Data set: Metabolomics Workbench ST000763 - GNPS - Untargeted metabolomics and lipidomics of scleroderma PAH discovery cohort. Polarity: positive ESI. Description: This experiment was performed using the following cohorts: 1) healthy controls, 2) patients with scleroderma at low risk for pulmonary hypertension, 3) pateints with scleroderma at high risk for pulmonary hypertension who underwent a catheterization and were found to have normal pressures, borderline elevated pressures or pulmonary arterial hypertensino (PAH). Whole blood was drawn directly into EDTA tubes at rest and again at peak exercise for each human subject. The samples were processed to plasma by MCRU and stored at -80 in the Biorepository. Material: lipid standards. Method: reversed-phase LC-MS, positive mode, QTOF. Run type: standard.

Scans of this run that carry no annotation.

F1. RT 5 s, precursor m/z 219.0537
54.986/6
98.972/100
158.990/18
159.026/32
203.136/5

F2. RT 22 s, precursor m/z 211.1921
88.114/22
88.978/5
104.993/6
105.033/3
128.069/3
129.052/100
151.047/5
166.085/3
169.103/5
170.080/4

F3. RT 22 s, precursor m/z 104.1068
57.889/1
58.065/22
59.073/2
60.081/32
104.103/100

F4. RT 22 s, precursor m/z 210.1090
59.054/3
87.049/1
88.978/2
126.064/4
128.071/1
150.001/2
168.116/1
168.976/2
193.144/7
210.109/100

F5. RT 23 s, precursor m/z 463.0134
135.002/65
186.993/16
217.082/44
269.001/13
299.008/100
299.080/11
320.936/13
381.086/27
403.173/12
463.018/29

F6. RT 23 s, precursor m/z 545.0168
135.004/18
217.078/12
268.994/8
299.011/40
381.069/13
381.093/18
463.011/32
463.036/12
463.103/8
545.014/100

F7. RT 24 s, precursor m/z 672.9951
262.988/20
344.986/100
426.987/24
486.872/8
508.991/64
550.849/9
590.964/12
591.008/30
613.008/12
672.990/80

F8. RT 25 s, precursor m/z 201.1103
75.057/3
88.078/8
88.113/100
98.974/4
100.039/3
159.110/4
159.970/7
183.141/2
201.109/31

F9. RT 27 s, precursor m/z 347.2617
88.111/3
98.985/8
174.996/4
220.969/4
265.145/7
286.178/3
302.973/7
312.241/4
330.009/20
347.260/100

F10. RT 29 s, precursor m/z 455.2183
69.046/48
105.070/3
121.065/1
267.114/1
281.110/1
387.179/11
414.276/1
455.219/100

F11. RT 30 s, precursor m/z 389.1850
105.071/46
106.074/21
107.078/7
121.063/8
122.069/4
129.055/3
268.119/3
372.237/3
372.320/5
389.187/100

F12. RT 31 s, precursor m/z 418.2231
88.114/17
105.072/24
121.065/20
147.060/7
251.906/3
267.119/10
387.179/57
401.192/17
401.219/5
418.225/100

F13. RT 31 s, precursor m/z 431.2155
88.113/9
102.124/5
103.135/3
105.068/10
133.067/6
311.083/6
387.185/9
396.287/3
414.180/24
431.215/100

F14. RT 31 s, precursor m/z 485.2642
99.092/36
124.991/19
185.013/13
201.018/5
219.034/7
245.049/10
263.056/7
365.088/8
425.128/100
485.269/63

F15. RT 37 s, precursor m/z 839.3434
425.136/26
453.167/100
839.340/18

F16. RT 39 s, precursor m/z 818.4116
119.086/10
135.080/2
267.120/2
281.140/5
295.120/2
387.180/27
404.208/14
415.212/100
432.238/46
818.409/30

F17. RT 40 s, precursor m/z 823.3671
409.162/26
437.194/100
823.364/36

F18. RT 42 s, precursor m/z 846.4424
119.086/9
135.081/2
281.139/5
415.213/100
432.240/45
846.443/34

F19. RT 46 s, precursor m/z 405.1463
105.070/32
106.074/12
121.065/16
122.069/6
238.919/4
267.124/4
268.125/11
370.170/7
388.182/100
405.148/25

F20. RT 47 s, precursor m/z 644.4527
230.248/100
459.278/15

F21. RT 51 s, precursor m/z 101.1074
55.057/4
56.060/7
59.063/38
60.046/3
60.082/1
83.087/3
84.090/10
101.109/100

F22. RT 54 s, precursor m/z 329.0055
98.985/100
102.125/5
174.994/34
176.989/21
183.069/8
251.000/37
252.997/41
311.199/4
312.215/7
329.005/85

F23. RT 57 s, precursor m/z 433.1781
119.086/75
120.088/16
134.065/7
135.079/17
281.144/12
312.941/16
350.177/13
416.216/100
416.261/12
433.175/61

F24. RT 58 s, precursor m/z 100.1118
53.041/3
55.058/100
58.070/3
83.087/80
100.115/89

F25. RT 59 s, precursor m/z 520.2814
88.114/46
102.131/5
133.083/5
174.125/4
459.280/3
469.258/7
503.287/5
503.306/13
503.331/3
520.282/100

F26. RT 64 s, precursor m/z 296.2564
57.072/4
121.026/3
149.023/100
205.086/12
223.091/2
279.159/26
296.256/22

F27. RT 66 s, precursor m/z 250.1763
121.095/3
124.085/22
166.133/24
167.146/5
181.120/3
208.107/8
208.140/4
208.175/24
208.197/4
250.178/100

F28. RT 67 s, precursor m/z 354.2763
88.113/100
103.075/7
210.123/3
252.167/3
253.140/3
267.162/6
312.195/5
337.234/6
337.262/2
354.279/69

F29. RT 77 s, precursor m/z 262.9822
82.999/33
101.007/34
101.950/21
104.993/45
143.019/20
143.054/28
179.056/26
203.077/25
203.110/41
262.982/100

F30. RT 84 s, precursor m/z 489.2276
105.071/29
111.044/6
119.046/7
121.071/3
278.222/4
360.216/4
369.169/15
383.149/3
472.358/11
489.229/100

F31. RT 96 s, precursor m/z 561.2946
59.063/11
440.963/1
501.118/1
544.392/1
561.295/100

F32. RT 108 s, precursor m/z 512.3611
104.108/1
124.999/1
133.086/1
184.073/27
185.076/13
186.078/9
327.201/3
494.349/5
495.385/1
512.361/100

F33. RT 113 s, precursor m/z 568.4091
104.108/3
184.073/12
492.344/8
510.354/100
568.408/13

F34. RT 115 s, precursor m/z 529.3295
104.108/8
162.948/2
240.100/2
309.209/2
327.291/4
492.279/3
492.344/12
493.351/3
499.791/6
529.329/100

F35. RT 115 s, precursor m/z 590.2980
104.106/5
473.259/38
487.204/1
493.423/4
504.224/2
532.335/67
533.347/2
590.297/100

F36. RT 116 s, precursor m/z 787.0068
473.262/24
532.336/100
533.339/7
787.010/21

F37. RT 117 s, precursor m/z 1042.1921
473.264/25
474.268/8
532.336/100
533.340/47
1042.183/78

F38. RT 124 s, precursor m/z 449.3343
59.063/29
88.113/6
310.997/2
329.180/2
348.199/3
366.188/3
366.221/2
407.276/3
414.290/10
449.338/100

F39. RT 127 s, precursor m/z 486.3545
88.114/52
399.212/5
399.242/3
486.350/100

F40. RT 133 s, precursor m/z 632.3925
88.112/1
101.105/2
102.129/25
418.919/1
469.369/1
512.184/5
528.818/2
533.286/3
572.175/2
632.389/100

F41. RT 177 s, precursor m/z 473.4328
88.077/3
88.113/94
413.267/36
473.432/100

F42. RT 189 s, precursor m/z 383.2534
59.063/3
81.070/1
88.114/4
282.179/2
309.211/38
323.223/8
325.284/7
365.240/2
365.317/3
383.254/100

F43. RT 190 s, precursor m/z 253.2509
57.074/17
67.058/19
95.088/11
97.100/11
109.102/12
127.056/26
169.123/59
170.104/52
236.172/26
253.249/100

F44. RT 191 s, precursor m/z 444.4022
59.063/14
83.087/7
100.113/100
309.216/15
310.214/66
315.185/8
384.258/10
409.268/6
427.308/14
444.401/89

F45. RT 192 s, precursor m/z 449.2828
59.063/44
104.994/10
315.229/11
350.341/3
367.282/100
389.265/29
449.289/50

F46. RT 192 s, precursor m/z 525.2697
213.000/3
367.268/2
367.289/5
391.214/12
405.210/2
405.232/3
443.255/3
465.251/100

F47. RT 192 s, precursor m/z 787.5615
309.211/14
383.249/7
401.260/5
443.263/100
635.483/3
635.507/3
653.507/3
727.542/27
787.560/83

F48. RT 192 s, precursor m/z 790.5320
309.211/12
383.241/3
383.256/3
443.271/2
446.246/50
635.510/2
727.529/4
728.513/2
728.557/3
790.536/100

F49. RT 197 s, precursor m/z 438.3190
113.000/14
169.026/78
239.148/2
421.271/100

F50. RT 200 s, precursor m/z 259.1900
89.118/4
98.971/9
98.977/51
129.054/16
130.086/16
130.970/5
138.965/11
158.014/100
199.150/46
242.144/22

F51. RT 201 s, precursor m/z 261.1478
98.976/100
99.981/32
140.002/18
141.007/20
158.999/34
159.030/23
159.997/23
160.036/36
201.054/10
208.157/11

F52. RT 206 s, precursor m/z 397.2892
88.113/7
102.126/2
155.031/10
173.042/14
282.921/2
285.168/17
296.190/5
310.244/5
337.031/2
397.292/100

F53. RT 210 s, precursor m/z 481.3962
88.113/69
89.117/32
90.092/3
90.122/6
281.045/3
393.301/3
394.242/5
413.267/24
415.274/4
481.401/100

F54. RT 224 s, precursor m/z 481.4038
88.113/35
89.116/15
90.121/4
112.998/3
169.025/15
327.289/100
413.264/12
421.269/26
463.321/14
481.398/50

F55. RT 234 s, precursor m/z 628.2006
223.063/24
266.999/18
281.051/15
341.018/16
355.071/88
371.102/100
429.090/16
445.121/28
593.154/8
628.194/76

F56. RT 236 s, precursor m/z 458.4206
88.113/100
397.294/2
398.297/15
458.421/78

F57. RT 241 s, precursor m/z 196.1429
69.964/11
71.943/9
112.052/18
113.952/100
131.961/5
137.107/6
154.098/19
154.978/84
179.091/11
196.144/53

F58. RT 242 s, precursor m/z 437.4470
88.114/100
100.113/4
149.024/16
150.026/11
210.186/5
336.225/4
350.346/20
391.282/4
392.285/28
437.446/82

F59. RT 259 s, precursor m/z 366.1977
88.113/45
201.046/10
223.109/5
279.093/100
282.180/3
283.184/2
331.249/2
349.290/5
366.200/35

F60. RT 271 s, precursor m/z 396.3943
59.063/100
88.113/7
295.198/5
309.159/3
309.197/7
313.192/3
338.338/6
351.340/4
379.296/6
396.395/77

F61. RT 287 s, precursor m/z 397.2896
88.113/6
128.953/2
155.030/8
173.042/13
225.196/2
285.168/16
310.179/4
310.248/3
335.006/2
397.293/100

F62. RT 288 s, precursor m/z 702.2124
223.064/13
266.998/8
281.050/14
297.081/10
341.017/21
355.069/58
371.103/52
429.089/34
445.120/37
702.215/100

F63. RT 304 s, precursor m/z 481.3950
88.113/60
89.116/27
90.121/6
257.004/3
394.246/5
394.269/4
398.319/3
413.262/19
421.203/4
481.397/100

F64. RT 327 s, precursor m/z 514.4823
88.113/79
413.266/15
514.483/100

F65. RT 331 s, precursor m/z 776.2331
223.064/5
281.051/12
341.018/11
355.071/30
371.101/30
429.088/15
445.119/17
503.108/12
741.195/11
776.228/100

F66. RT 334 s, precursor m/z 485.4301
59.063/35
88.113/2
100.117/1
128.956/1
365.828/1
365.882/1
423.853/2
425.328/5
468.271/1
485.431/100

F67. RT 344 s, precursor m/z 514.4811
59.062/2
88.114/95
344.893/2
413.265/18
413.286/4
431.234/2
514.483/100

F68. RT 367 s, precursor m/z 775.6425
184.073/23
717.590/100
775.643/16

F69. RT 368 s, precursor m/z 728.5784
184.074/33
516.515/2
556.506/22
557.510/3
680.495/44
681.499/3
717.589/100
718.592/16
728.574/15

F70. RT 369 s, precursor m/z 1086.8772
184.074/12
556.503/3
680.497/12
717.590/100
718.589/12
739.571/61
740.577/10
1086.863/44

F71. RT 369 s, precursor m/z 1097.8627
556.506/5
680.495/17
739.570/100
740.571/10
1097.862/60

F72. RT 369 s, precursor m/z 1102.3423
184.078/1
680.515/5
681.514/2
739.566/23
740.552/6
740.589/5
741.567/1
741.594/1
744.053/1
1102.343/100

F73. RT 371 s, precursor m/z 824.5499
556.507/8
680.499/23
739.571/92
824.548/100

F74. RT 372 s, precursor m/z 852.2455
355.070/12
356.068/6
357.072/8
371.105/9
372.103/7
373.094/8
445.119/7
447.119/8
817.212/12
852.251/100

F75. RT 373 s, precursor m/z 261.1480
88.114/30
98.977/100
99.980/51
140.002/58
140.038/19
141.008/36
158.999/25
159.033/25
201.059/67
203.029/22

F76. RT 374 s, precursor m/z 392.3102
57.073/2
71.087/3
113.134/2
149.024/100
150.027/50
167.034/13
168.038/6
262.152/2
279.161/4
280.163/8

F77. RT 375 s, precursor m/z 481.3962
88.114/57
89.115/19
90.124/3
102.129/3
256.999/2
413.269/9
481.397/100

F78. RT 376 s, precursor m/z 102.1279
57.074/1
58.069/2
60.048/38
60.085/35
74.099/2
102.130/100

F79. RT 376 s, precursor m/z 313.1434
65.045/3
88.111/4
91.056/94
121.029/5
149.023/100
149.048/3
205.086/31
239.070/4
253.043/4
313.141/35

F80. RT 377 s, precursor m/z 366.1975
84.077/3
88.114/44
201.046/8
223.108/9
279.093/100
283.178/4
324.194/3

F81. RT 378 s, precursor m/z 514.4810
88.112/85
123.092/3
124.084/3
149.029/5
329.218/9
413.262/45
413.284/3
427.250/3
496.441/5
514.482/100

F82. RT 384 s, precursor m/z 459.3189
59.062/3
69.047/78
88.112/13
89.116/4
149.024/9
376.200/5
391.285/12
399.286/3
442.327/4
459.323/100

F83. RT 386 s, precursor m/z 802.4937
223.973/3
392.290/2
394.295/2
445.204/7
455.330/1
532.232/13
579.534/2
715.456/26
749.453/1
802.494/100

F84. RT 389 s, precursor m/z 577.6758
89.059/3
102.129/13
133.084/4
165.095/36
187.165/13
413.265/6
560.382/100

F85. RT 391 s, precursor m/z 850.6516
579.533/11
730.435/5
734.473/3
789.501/7
790.496/100
850.651/52

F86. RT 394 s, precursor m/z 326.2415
88.114/82
102.123/3
208.174/4
241.179/2
267.090/2
284.190/8
309.205/3
309.227/12
309.275/8
326.243/100

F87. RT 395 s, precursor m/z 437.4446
88.113/100
102.125/4
149.025/19
150.029/21
350.337/26
354.192/7
392.289/32
420.314/17
437.446/87

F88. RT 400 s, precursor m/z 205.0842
63.934/25
78.953/33
103.009/23
118.084/39
128.951/29
145.056/19
163.966/100
169.956/16
170.968/16
175.124/27

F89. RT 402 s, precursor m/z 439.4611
88.113/100
89.116/6
133.085/4
239.149/6
240.151/13
352.167/5
352.360/23
398.300/14
422.356/6
439.460/75

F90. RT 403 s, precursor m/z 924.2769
266.997/2
281.051/5
341.017/7
355.070/22
371.102/20
429.089/17
445.120/14
503.108/3
889.231/11
924.270/100

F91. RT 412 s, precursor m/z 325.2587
84.083/5
88.114/100
180.174/11
208.170/33
223.109/12
224.107/9
224.176/4
238.154/15
242.187/18
308.256/20

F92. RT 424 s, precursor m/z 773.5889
184.073/17
579.536/4
601.514/8
725.511/14
762.600/100
763.598/19
773.590/15

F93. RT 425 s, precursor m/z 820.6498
184.073/11
762.601/100
820.653/24

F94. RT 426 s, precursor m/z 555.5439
264.268/14
265.271/31
266.275/23
267.280/8
283.282/4
284.286/4
519.522/9
535.528/7
537.534/100
555.543/26

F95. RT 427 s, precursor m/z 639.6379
88.114/59
264.269/9
282.280/1
516.514/2
534.523/29
552.534/10
639.638/100

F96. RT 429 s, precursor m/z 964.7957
413.266/19
574.516/100
964.791/47

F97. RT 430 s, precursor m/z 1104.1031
264.268/8
516.511/5
534.524/100
552.535/50

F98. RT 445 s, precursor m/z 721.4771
451.222/5
579.536/7
580.538/100
721.476/99

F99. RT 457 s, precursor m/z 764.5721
102.128/13
579.535/29
663.454/1
764.571/100

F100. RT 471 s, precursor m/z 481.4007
59.063/2
88.113/60
89.117/32
90.121/3
256.996/1
316.956/2
394.252/3
413.265/11
464.274/2
481.398/100

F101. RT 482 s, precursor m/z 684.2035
147.065/1
207.032/3
221.084/5
266.999/2
281.051/3
341.017/18
355.069/11
400.984/2
429.087/28
684.202/100

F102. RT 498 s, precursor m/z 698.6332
88.114/28
309.042/1
581.539/7
583.547/15
591.376/1
621.403/1
681.417/1
681.441/4
681.478/2
698.627/100

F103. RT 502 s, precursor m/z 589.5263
59.063/23
199.144/1
413.265/2
572.484/1
589.529/100

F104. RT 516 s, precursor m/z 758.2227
147.066/1
207.033/1
221.084/3
281.052/14
341.017/6
355.070/5
415.037/4
429.090/7
503.109/10
758.220/100

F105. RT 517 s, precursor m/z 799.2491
59.063/8
149.024/16
167.035/5
279.159/8
280.160/4
391.283/55
392.289/51
737.427/6
737.451/4
799.251/100

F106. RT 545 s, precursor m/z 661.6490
346.336/6
360.353/7
626.610/100
661.648/13

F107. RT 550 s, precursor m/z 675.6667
360.353/46
640.628/100
658.641/4
675.667/17

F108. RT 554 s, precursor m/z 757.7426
83.086/1
100.113/28
337.241/4
338.245/4
696.587/1
697.588/10
755.317/1
757.743/100

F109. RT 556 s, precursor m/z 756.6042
100.112/1
337.240/21
397.291/2
416.311/1
696.585/37
756.605/100

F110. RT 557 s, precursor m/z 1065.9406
149.021/17
167.034/6
261.149/5
279.156/9
360.355/6
391.285/100
640.625/81
658.642/3
675.659/25
1065.938/39

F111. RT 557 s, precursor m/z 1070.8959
413.266/92
680.618/100
1070.897/97

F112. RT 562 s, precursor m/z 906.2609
221.085/3
281.052/4
295.103/1
341.018/4
355.070/11
415.035/1
429.087/17
503.108/1
889.232/1
906.259/100

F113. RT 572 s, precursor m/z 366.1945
88.114/59
201.047/11
223.107/3
279.093/100
366.200/33

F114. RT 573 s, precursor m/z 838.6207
521.259/3
549.293/1
551.503/1
761.503/33
773.538/23
778.576/1
791.550/20
803.587/3
821.600/3
838.621/100

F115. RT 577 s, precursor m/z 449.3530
59.063/100
102.129/5
350.340/3

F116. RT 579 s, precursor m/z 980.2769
221.084/3
281.051/7
291.232/3
341.017/4
355.069/7
429.088/12
503.109/10
655.491/4
963.725/44
980.278/100

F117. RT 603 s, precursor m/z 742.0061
576.841/1
577.853/20
659.929/10
742.007/100

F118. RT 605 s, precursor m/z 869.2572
563.798/1
564.803/33
565.807/19
566.812/2
611.879/1
612.885/17
613.895/8
784.618/1
869.262/100
